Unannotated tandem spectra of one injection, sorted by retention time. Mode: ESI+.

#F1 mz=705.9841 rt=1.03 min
ms2 <- data.frame(mz = c(644.0108, 705.9819, 622.0250, 602.0184, 88.1133, 641.8185, 529.7139, 499.8675, 267.0570, 84.0790, 621.5628, 86.0970, 82.9396, 371.0199, 518.0009, 646.0305, 246.9792, 83.0202, 519.9996, 576.4812, 314.7805, 373.9629, 540.0117, 645.0163, 168.0036, 305.8275, 665.9728, 452.9207),
  intensity = c(100, 29, 19, 16, 10, 10, 9, 8, 8, 8, 8, 7, 7, 7, 7, 7, 7, 6, 6, 6, 6, 6, 6, 6, 6, 6, 6, 6))

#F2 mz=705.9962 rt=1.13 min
ms2 <- data.frame(mz = c(644.0076, 705.9870, 602.0254, 645.0303, 84.0792, 622.0217, 475.9951, 646.0107, 496.0062, 494.8207, 537.9964, 606.9003, 83.0233, 334.9553, 503.0238, 457.9207, 414.8920, 540.0071, 688.3056, 259.1276, 396.0410, 579.0166, 410.8680, 644.8184, 595.9296, 643.9344, 648.0190, 520.0010),
  intensity = c(100, 41, 21, 20, 17, 15, 13, 11, 10, 10, 9, 8, 8, 8, 8, 8, 7, 7, 7, 7, 7, 7, 6, 6, 6, 6, 6, 6))

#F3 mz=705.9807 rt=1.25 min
ms2 <- data.frame(mz = c(644.0149, 705.9753, 602.0214, 645.0191, 391.9753, 540.0270, 670.9175, 542.0038, 644.2809, 603.0217, 685.9705, 84.9590, 450.2611, 643.9173, 132.9906, 498.0216, 93.8829, 362.8824, 444.1495, 557.9489, 344.8735, 622.0026, 84.0713, 539.6532, 617.9048, 469.8972, 359.0316, 669.1374),
  intensity = c(100, 33, 20, 20, 12, 11, 11, 10, 10, 9, 9, 8, 8, 8, 8, 8, 8, 8, 8, 8, 8, 8, 7, 7, 7, 7, 7, 7))

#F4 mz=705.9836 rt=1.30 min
ms2 <- data.frame(mz = c(644.0067, 705.9835, 622.0444, 602.0196, 685.9678, 645.0144, 562.0300, 328.8568, 353.9549, 602.0710, 580.0407, 413.0324, 566.4846, 354.9499, 465.9337, 569.9103, 227.9163, 394.8992, 487.9509, 557.1732, 224.9689, 467.1667, 582.0098, 624.2955, 80.9471, 643.9369, 647.9077, 567.2137),
  intensity = c(100, 30, 14, 13, 11, 9, 6, 6, 5, 5, 5, 5, 4, 4, 4, 4, 4, 4, 4, 4, 4, 4, 4, 4, 3, 3, 3, 3))

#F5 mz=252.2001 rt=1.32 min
ms2 <- data.frame(mz = c(234.1829, 121.1012, 189.1657, 247.0810, 106.0712, 164.0223, 97.9919, 229.0564, 151.0976, 199.1491, 204.0469, 143.1294, 200.9185, 241.0555, 122.1046, 175.0275, 226.9225, 217.1553, 146.9864),
  intensity = c(100, 43, 27, 27, 26, 21, 20, 19, 19, 18, 18, 15, 15, 15, 13, 13, 13, 12, 11))

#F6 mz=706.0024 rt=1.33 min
ms2 <- data.frame(mz = c(644.0131, 602.0282, 622.0140, 494.0099, 603.0382, 311.9580, 645.0222, 84.0806, 254.9285, 528.1680, 155.0418, 260.9395, 579.6437, 487.9831, 586.8358, 370.9608, 623.0449, 623.4117, 84.9599, 269.9958, 331.9514, 685.9731, 374.9926, 645.9943, 470.0401, 581.9926, 655.9435, 562.0151),
  intensity = c(100, 41, 23, 14, 14, 13, 13, 11, 9, 9, 9, 9, 9, 9, 9, 8, 8, 8, 8, 8, 8, 8, 8, 8, 7, 7, 7, 7))

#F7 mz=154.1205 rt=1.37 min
ms2 <- data.frame(mz = c(154.1230, 109.1025, 93.0677, 81.0672, 124.0016, 95.0492, 142.0444, 152.0681, 134.9468, 127.1081, 117.9341, 106.9933, 135.0413, 83.0833, 82.0713),
  intensity = c(100, 41, 16, 9, 9, 8, 8, 8, 8, 7, 7, 6, 6, 6, 4))

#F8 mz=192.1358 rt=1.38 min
ms2 <- data.frame(mz = c(121.1021, 181.0398, 98.0634, 183.0061, 157.1013, 163.0217, 139.9819, 148.1264, 165.0095, 149.0629, 87.0396, 167.9712, 95.0823, 170.9618, 175.1071, 107.9569),
  intensity = c(100, 58, 46, 46, 45, 43, 38, 37, 37, 36, 33, 33, 32, 32, 22, 21))

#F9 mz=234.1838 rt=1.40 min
ms2 <- data.frame(mz = c(234.1850, 133.1020, 147.1191, 147.1049, 175.0828, 112.0440, 164.1340, 214.9526, 85.0663, 108.0772, 216.1122, 120.0820, 121.0937, 173.0964, 205.0666, 188.1445, 147.0835, 177.1695, 207.0623, 217.1100, 148.0711, 149.1335, 150.9342, 201.1547, 185.0239),
  intensity = c(100, 91, 36, 35, 33, 26, 26, 26, 25, 23, 23, 22, 22, 22, 22, 21, 20, 19, 18, 16, 15, 15, 15, 15, 14))

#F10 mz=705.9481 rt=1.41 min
ms2 <- data.frame(mz = c(644.0128, 645.0131, 602.0231, 622.0212, 601.9890, 498.7263, 344.9801, 644.8618, 393.1587, 538.0267, 523.3206, 87.0912, 582.0092, 653.2091, 86.0948, 375.9528, 258.8633, 88.1109, 353.9393, 395.0151, 675.9655, 685.9896, 132.9884, 251.9801, 441.4947, 502.8296, 602.9333, 570.2481),
  intensity = c(100, 27, 17, 11, 10, 10, 8, 7, 6, 6, 6, 6, 6, 6, 5, 5, 5, 5, 5, 5, 5, 5, 5, 5, 5, 5, 5, 5))

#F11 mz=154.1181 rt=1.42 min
ms2 <- data.frame(mz = c(154.1212, 137.0935, 107.0518, 143.8762, 136.1083, 82.0670, 136.0781, 114.0258, 111.0817, 130.9047, 131.0616),
  intensity = c(100, 13, 13, 10, 10, 9, 9, 8, 7, 6, 5))

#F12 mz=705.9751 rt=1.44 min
ms2 <- data.frame(mz = c(644.0134, 705.9739, 645.0197, 602.0153, 622.0280, 275.1234, 462.0074, 599.9764, 539.7688, 538.0336, 293.1158, 468.0128, 88.0986, 500.0214, 582.0361, 168.0023, 521.9310, 626.9633, 289.9409, 378.9613, 416.9109, 685.9623, 497.9391, 540.0193, 679.9828, 330.6572, 469.1620, 357.7677),
  intensity = c(100, 34, 29, 25, 14, 10, 10, 10, 10, 9, 9, 9, 8, 8, 7, 7, 7, 7, 7, 7, 7, 7, 7, 7, 6, 6, 6, 5))

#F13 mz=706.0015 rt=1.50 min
ms2 <- data.frame(mz = c(644.0105, 645.0144, 685.9703, 602.0211, 89.0701, 582.0272, 227.0340, 518.0018, 261.8866, 519.9995, 253.9439, 658.9320, 290.9200, 247.9357, 622.0192, 393.9745, 491.9526, 524.0211, 539.0168, 371.9666, 644.9709, 264.9347, 310.9330, 552.8579, 287.9444, 515.0528, 686.7449, 303.0197),
  intensity = c(100, 18, 14, 11, 8, 8, 8, 7, 6, 6, 6, 6, 6, 5, 5, 5, 5, 4, 4, 4, 4, 4, 4, 4, 4, 4, 4, 3))

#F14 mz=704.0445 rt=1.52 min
ms2 <- data.frame(mz = c(644.0128, 645.0132, 602.0206, 83.0249, 382.7409, 692.9351, 480.2302, 629.7702, 601.9598, 675.9741, 586.0429, 629.8179, 329.9681, 514.0609, 622.0212, 643.7415, 551.9501, 622.0583, 473.0524, 498.0201, 316.8366, 502.7713, 690.6732, 333.9833, 374.9631, 569.7631, 585.2902, 268.9225),
  intensity = c(100, 18, 10, 6, 4, 4, 4, 4, 4, 4, 3, 3, 3, 3, 3, 3, 3, 3, 3, 3, 3, 3, 3, 3, 3, 3, 3, 2))

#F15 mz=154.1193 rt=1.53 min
ms2 <- data.frame(mz = c(110.9792, 116.9637, 107.0450, 111.0391, 111.0763, 137.0923, 109.0988),
  intensity = c(100, 92, 78, 69, 64, 61, 53))

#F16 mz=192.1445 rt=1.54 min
ms2 <- data.frame(mz = c(98.0601, 168.9764, 144.9645, 121.1003, 80.9663, 167.9763, 173.1548, 129.0546, 143.0592, 177.0311, 145.9804, 148.0753, 186.9821, 81.0686, 82.9318, 105.0453, 135.0441, 173.0700, 95.0838, 112.0744, 173.0058, 180.0191, 170.9736, 82.0652, 149.1287, 174.9822),
  intensity = c(100, 93, 74, 70, 64, 62, 61, 57, 57, 56, 54, 54, 54, 52, 51, 46, 46, 44, 41, 39, 39, 39, 36, 34, 28, 26))

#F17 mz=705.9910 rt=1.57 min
ms2 <- data.frame(mz = c(644.0173, 602.0143, 645.0009, 622.0420, 393.9917, 324.9286, 84.0814, 80.9458, 126.0908, 288.9287, 518.9843, 334.8662, 274.9335, 581.9979, 349.9659, 575.7753, 265.9245, 601.9304, 605.0485, 628.4409, 267.0009, 540.0000, 244.9226, 373.9739, 281.9563, 289.9454, 316.9500, 525.1864),
  intensity = c(100, 29, 24, 20, 12, 10, 10, 10, 9, 9, 9, 9, 8, 8, 8, 8, 8, 8, 8, 7, 7, 7, 7, 7, 6, 6, 6, 6))

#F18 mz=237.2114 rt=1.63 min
ms2 <- data.frame(mz = c(133.0998, 147.1156, 150.1248, 219.1721, 194.0284, 123.1189, 218.1899, 138.1309, 159.9074, 189.1645, 231.0937, 110.0965, 121.0991, 230.9730, 144.0334, 131.0828, 137.1176, 107.0413, 198.9935),
  intensity = c(100, 29, 26, 19, 16, 15, 15, 14, 14, 14, 14, 13, 13, 13, 11, 9, 9, 7, 7))

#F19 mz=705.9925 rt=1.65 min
ms2 <- data.frame(mz = c(644.0092, 622.0255, 645.0087, 602.0193, 618.8730, 425.9910, 429.0775, 331.9574, 582.0101, 464.9362, 685.9583, 316.9414, 584.0385, 572.1627, 86.0963, 248.9154, 300.0100, 264.8873, 598.9970, 84.0794, 259.1647, 646.0333, 646.0912, 498.1175, 556.7619, 619.9612, 690.1686, 83.0190),
  intensity = c(100, 21, 19, 16, 12, 11, 9, 9, 9, 8, 8, 8, 7, 7, 7, 7, 7, 6, 6, 6, 6, 6, 6, 6, 6, 6, 6, 5))

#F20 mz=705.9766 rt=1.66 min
ms2 <- data.frame(mz = c(644.0109, 645.0166, 602.0154, 622.0384, 80.9460, 86.9074, 202.9706, 320.9828, 109.0674, 400.6954, 426.7842, 661.2141, 419.0345, 665.9822, 228.9614, 477.9977, 510.0028, 682.7882, 538.0305, 582.0338, 593.9772, 603.0198, 631.9869, 645.0674, 428.1692, 478.9847, 530.7381, 601.9343),
  intensity = c(100, 31, 29, 11, 7, 6, 6, 6, 5, 5, 5, 5, 4, 4, 4, 4, 4, 4, 4, 4, 4, 4, 4, 4, 4, 4, 4, 4))

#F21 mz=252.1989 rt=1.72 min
ms2 <- data.frame(mz = c(252.1960, 234.1871, 121.0994, 234.1482, 119.0840, 135.0821, 189.1591, 210.1460, 212.0882, 83.0490, 175.1476, 242.9906, 219.0158, 167.1110, 182.9037, 235.1588, 120.0872, 207.1962, 247.0481, 247.0901),
  intensity = c(100, 35, 19, 17, 11, 10, 10, 10, 9, 9, 8, 8, 8, 8, 8, 7, 6, 6, 5, 5))

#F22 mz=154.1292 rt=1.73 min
ms2 <- data.frame(mz = c(109.1011, 137.1053, 111.0750, 93.0320),
  intensity = c(100, 59, 39, 34))

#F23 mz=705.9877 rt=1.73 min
ms2 <- data.frame(mz = c(644.0099, 705.9780, 602.0236, 532.8303, 645.0190, 457.9821, 455.9752, 168.0030, 232.9376, 245.9345, 644.9735, 669.0192, 464.4003, 621.9738, 266.9315, 356.8331, 622.0054, 288.9388, 308.9402, 641.0034, 268.8737, 622.0510, 188.0139, 245.9830, 398.9682, 690.1270, 495.0029, 524.9464),
  intensity = c(100, 63, 27, 12, 11, 10, 9, 9, 9, 9, 9, 9, 9, 9, 8, 8, 8, 7, 7, 7, 7, 7, 6, 6, 6, 6, 6, 6))

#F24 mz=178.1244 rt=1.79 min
ms2 <- data.frame(mz = c(178.1238, 119.0482, 101.0015, 150.0211, 143.0455, 84.0809),
  intensity = c(100, 37, 13, 10, 7, 6))

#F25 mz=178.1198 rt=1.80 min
ms2 <- data.frame(mz = c(178.1229, 119.0508, 131.0655, 89.0579, 176.1154, 153.9520, 119.0858, 167.0167, 119.0238, 135.1154, 132.0807, 150.0153, 101.0031),
  intensity = c(100, 13, 8, 7, 6, 6, 5, 5, 5, 5, 4, 4, 4))

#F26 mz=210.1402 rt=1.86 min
ms2 <- data.frame(mz = c(192.1403, 193.1465, 163.1453, 137.0986, 87.0433, 163.1102, 133.0976, 169.0218, 191.1115, 179.9888, 208.2045, 164.1401, 186.9664, 121.1008, 191.1438, 149.0598, 193.0862, 195.1266, 184.1162),
  intensity = c(100, 16, 8, 7, 6, 6, 5, 5, 5, 5, 5, 5, 4, 4, 4, 4, 4, 4, 3))

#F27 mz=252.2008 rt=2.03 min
ms2 <- data.frame(mz = c(235.1893, 122.1060, 121.0992, 234.1838, 229.0660, 136.1191, 247.0863, 164.1021, 124.1137, 131.0508, 217.1572, 192.1418, 209.1974, 99.9891, 146.1064, 217.1039, 151.0045, 159.1151, 236.1245, 207.1721),
  intensity = c(100, 98, 90, 67, 51, 45, 42, 40, 37, 36, 30, 29, 28, 27, 27, 27, 25, 24, 22, 20))

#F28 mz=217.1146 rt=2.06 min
ms2 <- data.frame(mz = c(174.2133, 139.9744, 140.1052, 177.0891, 193.9294, 173.0786, 211.9622, 181.1218, 105.0441),
  intensity = c(100, 89, 86, 86, 86, 81, 78, 76, 68))

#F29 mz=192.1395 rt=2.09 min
ms2 <- data.frame(mz = c(192.1394, 112.0776, 135.0454, 151.9692, 99.0976, 83.0198, 95.0856, 136.9423, 173.0711, 139.9900, 99.0605, 167.9771, 98.0600, 151.0772, 149.0907, 121.1056, 164.0930, 121.0642, 167.9530, 169.9791, 160.0515),
  intensity = c(100, 13, 13, 12, 12, 10, 9, 9, 9, 9, 8, 8, 8, 8, 7, 7, 7, 6, 6, 5, 4))

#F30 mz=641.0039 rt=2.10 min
ms2 <- data.frame(mz = c(562.0115, 518.0106, 531.2069, 249.9050, 602.0305, 417.1307, 504.7889, 499.1442, 538.9983, 361.2164, 562.7572, 376.0982, 602.5952, 611.9855, 461.1633, 532.9440, 622.0246, 640.9971, 305.0375, 359.2510, 497.6823, 507.0095, 512.9341, 603.0174, 476.1513, 496.8485),
  intensity = c(100, 49, 47, 46, 42, 40, 39, 35, 35, 33, 33, 32, 32, 32, 31, 31, 31, 31, 29, 29, 29, 29, 29, 29, 24, 24))

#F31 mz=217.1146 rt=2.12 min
ms2 <- data.frame(mz = c(105.0477, 187.0771, 140.0504, 203.0409, 210.1351, 197.0424, 95.0398, 104.0153, 191.0292, 198.1804, 165.0456, 211.0128, 140.9962, 82.0705, 196.9384),
  intensity = c(100, 69, 59, 57, 53, 51, 47, 46, 46, 43, 40, 36, 34, 30, 30))

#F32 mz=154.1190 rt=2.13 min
ms2 <- data.frame(mz = c(154.1208, 109.1011, 126.0580, 84.9582, 119.0833),
  intensity = c(100, 8, 7, 6, 5))

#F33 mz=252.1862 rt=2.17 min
ms2 <- data.frame(mz = c(234.1806, 235.1899, 235.1671, 247.0890, 147.1160, 229.9127, 93.0665, 121.0883, 188.0238, 190.1309, 123.0709, 213.0595, 148.1156, 248.0848, 205.1570, 84.9514, 99.0830, 138.1250, 208.1376, 235.1314, 121.1043, 165.1340, 201.1649, 236.0419),
  intensity = c(100, 32, 28, 27, 24, 20, 19, 18, 18, 18, 17, 17, 16, 16, 14, 13, 13, 13, 12, 12, 11, 11, 10, 9))

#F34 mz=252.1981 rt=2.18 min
ms2 <- data.frame(mz = c(234.1868, 121.0973, 95.0876, 125.0282, 182.1520, 217.1465, 135.1192, 99.0404, 220.0884, 229.0427, 105.0685, 96.0894, 190.1294, 211.0636, 204.1782, 138.1292, 247.0324, 107.0506, 174.9885, 246.0371, 149.0931, 192.9205, 250.1154, 247.0840, 123.0830, 158.9721, 234.9407, 235.1672),
  intensity = c(100, 45, 33, 33, 32, 32, 29, 27, 27, 27, 26, 25, 25, 23, 22, 20, 20, 19, 19, 19, 18, 18, 17, 17, 16, 16, 14, 14))

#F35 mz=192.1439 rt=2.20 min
ms2 <- data.frame(mz = c(98.0584, 167.9801, 107.0839, 179.9925, 116.9651, 108.9575, 167.9647, 121.1036, 147.1172, 135.0433, 95.0836, 133.0097, 150.1344, 121.9691, 178.0802, 129.0879, 141.0146, 139.9874, 173.0568),
  intensity = c(100, 61, 39, 39, 35, 33, 30, 29, 29, 27, 26, 24, 24, 23, 23, 22, 22, 21, 19))

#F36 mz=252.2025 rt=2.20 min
ms2 <- data.frame(mz = c(234.1856, 247.0820, 163.1304, 103.0371, 250.0738, 189.1760, 209.0441, 119.0820, 166.1235, 246.9278, 207.1900, 235.1853, 188.1556, 137.1081, 217.1579, 145.0053, 192.0686, 210.1499, 109.0993, 195.1403, 187.0063, 229.9874, 239.1528, 121.1041, 219.7498, 192.0204, 217.1769, 228.9789),
  intensity = c(100, 62, 46, 39, 39, 37, 37, 34, 34, 33, 32, 32, 31, 30, 30, 27, 27, 27, 26, 26, 24, 24, 24, 23, 23, 22, 20, 20))

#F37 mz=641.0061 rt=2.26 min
ms2 <- data.frame(mz = c(641.0044, 440.8048, 602.0925, 308.9957, 561.9971, 360.1565, 608.4846, 549.7877, 601.8261, 329.0545, 413.9826, 459.8739, 520.9941, 602.0037, 207.0246, 311.9654, 468.9661, 606.7621, 289.9988, 387.0160, 448.9238, 245.9404, 542.0022, 540.8419, 545.2533, 393.9664, 541.0149, 612.9575),
  intensity = c(100, 76, 61, 56, 46, 44, 44, 43, 43, 41, 40, 40, 39, 37, 36, 34, 34, 34, 33, 33, 33, 31, 30, 27, 27, 26, 26, 26))

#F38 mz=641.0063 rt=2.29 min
ms2 <- data.frame(mz = c(602.0182, 641.0028, 521.0001, 278.8877, 327.0600, 427.1217, 486.9779, 512.0892, 522.2575, 575.8505, 604.0115, 583.8797, 461.0892, 402.9101, 466.8174, 528.9153, 488.0735, 599.8608, 611.1224, 441.0422, 541.9324, 357.7729, 534.8058, 617.9678, 405.1396, 582.0212, 600.7249),
  intensity = c(100, 69, 36, 31, 29, 28, 28, 27, 27, 27, 27, 25, 24, 22, 22, 21, 20, 20, 20, 19, 19, 18, 18, 18, 17, 17, 16))

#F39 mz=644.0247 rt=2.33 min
ms2 <- data.frame(mz = c(644.0164, 640.9964, 525.8898, 254.9352, 640.9115, 622.0181, 641.5055, 426.1808, 444.7731, 586.9519, 252.9867, 547.1615, 326.9885, 603.0421, 339.0378, 602.0234, 348.0862, 319.7858, 424.1375, 477.0106, 563.0024, 355.9372, 583.0403, 491.9892, 580.7781, 167.9960, 558.0110, 357.9630),
  intensity = c(100, 11, 6, 5, 5, 5, 5, 5, 5, 5, 4, 4, 4, 4, 4, 4, 4, 3, 3, 3, 3, 3, 3, 3, 3, 3, 3, 3))

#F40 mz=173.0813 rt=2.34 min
ms2 <- data.frame(mz = c(173.0787, 150.0141, 122.0143, 126.9705, 152.0172, 149.0241, 128.9530, 98.0298, 131.9951, 155.1059),
  intensity = c(100, 79, 10, 9, 9, 8, 7, 7, 7, 5))

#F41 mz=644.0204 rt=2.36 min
ms2 <- data.frame(mz = c(602.0084, 158.9690, 641.5058, 496.8705, 514.4178, 514.9453, 285.9930, 641.9892, 564.2389, 602.7668, 488.0529, 297.0450, 474.9670, 519.9755, 325.9154, 356.0276, 514.7411, 247.9107, 532.1085, 489.3832, 562.0157, 174.0526, 378.9372, 259.9182, 356.9805, 497.9874, 641.0144, 548.9082),
  intensity = c(100, 40, 40, 36, 35, 35, 34, 33, 30, 30, 29, 27, 27, 27, 26, 26, 26, 25, 25, 24, 24, 22, 22, 21, 21, 21, 21, 20))

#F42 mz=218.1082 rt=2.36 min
ms2 <- data.frame(mz = c(218.1057, 95.0385, 196.9280, 97.0648, 196.0827, 137.0815, 127.1445, 214.9403, 147.1150, 175.1131, 134.0681, 195.0662, 105.0452, 173.1123, 174.9710, 197.2056),
  intensity = c(100, 65, 54, 48, 48, 42, 41, 36, 35, 35, 33, 33, 30, 26, 23, 23))

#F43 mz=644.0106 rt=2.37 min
ms2 <- data.frame(mz = c(644.0111, 641.0079, 602.0281, 363.1416, 428.1140, 604.0016, 195.0417, 531.9309, 641.4348, 641.2401, 316.8517, 331.0137, 338.9186, 411.9808, 642.0107, 191.9266, 390.9681, 509.1732, 515.1246, 251.8998, 269.9989, 488.8417, 432.9695, 515.0733, 547.1144, 597.0272, 286.9343, 460.1887),
  intensity = c(100, 14, 9, 6, 4, 4, 4, 4, 4, 4, 4, 3, 3, 3, 3, 3, 3, 3, 3, 3, 3, 3, 3, 3, 3, 3, 3, 2))

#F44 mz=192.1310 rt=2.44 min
ms2 <- data.frame(mz = c(167.9731, 152.0201, 126.9626, 103.0440, 112.0798, 134.0706, 163.1165, 174.1509, 188.9672, 121.1011, 118.0660, 135.0442, 134.9746),
  intensity = c(100, 92, 69, 57, 52, 52, 52, 52, 48, 43, 39, 31, 28))

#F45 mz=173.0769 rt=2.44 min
ms2 <- data.frame(mz = c(173.0770, 150.0165, 128.0981, 99.0045, 153.9585, 117.0681, 131.9830, 126.9639, 151.0180, 155.0356, 145.1035),
  intensity = c(100, 19, 11, 8, 8, 8, 7, 7, 7, 6, 5))

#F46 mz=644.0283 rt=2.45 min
ms2 <- data.frame(mz = c(641.5049, 602.0284, 321.2005, 344.0339, 640.9549, 358.9587, 380.9349, 636.0482, 610.9061, 402.8278, 406.8189, 435.1382, 505.9911, 637.0404, 372.0343, 476.7618, 540.0031, 413.1220, 493.7365, 257.1064, 363.0959, 551.8201, 581.7584, 321.0064, 352.9638, 566.9402, 452.8473, 448.8629),
  intensity = c(100, 87, 43, 42, 36, 34, 32, 32, 29, 28, 28, 28, 28, 26, 25, 25, 25, 24, 24, 23, 23, 23, 23, 22, 22, 22, 21, 20))

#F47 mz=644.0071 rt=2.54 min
ms2 <- data.frame(mz = c(644.0103, 641.0029, 518.0159, 497.2126, 459.4318, 365.1439, 582.0259, 549.2611, 641.2355, 488.8194, 554.5169, 642.4880, 332.9237, 362.9539, 540.9891, 642.0036, 641.5038, 352.9410, 601.9325, 456.0117, 516.9147, 472.8699, 542.0208, 307.9493, 457.8687, 479.9831, 225.0757, 301.0443),
  intensity = c(100, 14, 5, 4, 4, 4, 4, 4, 4, 4, 4, 4, 3, 3, 3, 3, 3, 3, 3, 3, 3, 3, 3, 3, 3, 3, 3, 3))

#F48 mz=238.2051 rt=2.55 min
ms2 <- data.frame(mz = c(238.2015, 236.1982, 134.1041, 133.0851, 85.1017, 233.1040, 233.0739, 193.0702, 219.1891, 197.0302, 220.1759, 235.1157, 219.1075, 198.0862, 170.9642, 192.1807, 136.9240, 191.1343, 122.1142, 154.9148, 121.0993, 213.9091),
  intensity = c(100, 94, 71, 52, 47, 43, 41, 38, 38, 35, 35, 34, 31, 29, 28, 28, 27, 27, 26, 26, 21, 19))

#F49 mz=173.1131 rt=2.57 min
ms2 <- data.frame(mz = c(150.0144, 154.9443, 132.0100, 155.9642, 151.0186, 88.0146),
  intensity = c(100, 63, 43, 36, 21, 18))

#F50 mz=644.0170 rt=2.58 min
ms2 <- data.frame(mz = c(644.0084, 640.9896, 542.2631, 602.0163, 410.9695, 466.9909, 641.4934, 358.9904, 254.9207, 641.7738, 504.7986, 603.8436, 371.9653, 428.9083, 452.0380, 349.8792, 419.9178, 500.8118, 601.9609, 542.0339, 470.9769, 519.8513, 455.9853, 497.1203, 607.0215, 457.9627, 505.7905, 576.0974),
  intensity = c(100, 8, 5, 5, 4, 4, 4, 4, 4, 4, 4, 3, 3, 3, 3, 3, 3, 3, 3, 3, 3, 3, 2, 2, 2, 2, 2, 2))

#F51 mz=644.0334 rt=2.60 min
ms2 <- data.frame(mz = c(602.0114, 640.9998, 274.9316, 430.0162, 539.0384, 583.1296, 442.9731, 565.0645, 474.2910, 562.0207, 470.8626, 225.9611, 533.1424, 583.0453, 125.9930, 501.9969, 641.9941, 460.2744, 520.1228, 541.0123, 540.0009, 604.0159),
  intensity = c(100, 68, 41, 40, 40, 39, 35, 34, 33, 32, 30, 28, 28, 28, 27, 26, 26, 25, 23, 22, 20, 18))

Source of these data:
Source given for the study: Homo sapiens
Acquired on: maXis
Study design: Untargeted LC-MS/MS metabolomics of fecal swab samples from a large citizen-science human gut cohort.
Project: AmericanGut3K dataset
